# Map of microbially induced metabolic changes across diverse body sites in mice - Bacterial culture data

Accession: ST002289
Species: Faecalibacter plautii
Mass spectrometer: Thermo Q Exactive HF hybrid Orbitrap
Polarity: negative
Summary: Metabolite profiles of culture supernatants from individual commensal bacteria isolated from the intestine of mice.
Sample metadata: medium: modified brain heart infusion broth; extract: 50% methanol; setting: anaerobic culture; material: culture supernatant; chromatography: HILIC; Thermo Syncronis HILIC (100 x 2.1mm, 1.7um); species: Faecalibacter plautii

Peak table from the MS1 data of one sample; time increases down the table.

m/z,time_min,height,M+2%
248.956,3.66,1.5e4,-
83.930,3.66,1.3e4,-
343.022,3.66,1.3e4,-
331.026,3.66,1.2e4,-
102.019,3.67,5.4e4,-
311.085,3.67,3.9e4,-
267.059,3.67,3.9e4,-
107.025,3.67,3.9e4,-
351.104,3.67,3.5e4,-
399.150,3.67,2.5e4,-
258.108,3.67,2.3e4,-
155.082,3.67,2.1e4,-
284.087,3.67,1.8e4,-
298.996,3.67,1.5e4,-
373.171,3.67,1.5e4,-
347.107,3.67,1.4e4,-
415.043,3.67,1.2e4,-
285.105,3.67,1.2e4,-
93.009,3.68,3.8e4,-
306.069,3.68,1.9e4,-
89.031,3.68,1.6e4,-
94.004,3.69,8.6e4,-
148.952,3.69,6.3e4,-
89.019,3.69,2.2e4,-
89.020,3.69,2.0e4,-
339.039,3.69,1.8e4,-
200.069,3.69,1.6e4,-
138.055,3.69,1.4e4,-
185.949,3.69,1.3e4,-
489.133,3.69,1.1e4,-
325.040,3.70,1.0e5,-
173.007,3.70,1.0e5,-
303.058,3.70,9.1e4,-
108.020,3.70,7.7e4,-
219.012,3.70,6.4e4,-
258.023,3.70,5.7e4,-
337.958,3.70,5.0e4,-
396.000,3.70,4.2e4,-
373.086,3.70,3.9e4,-
340.981,3.70,3.4e4,-
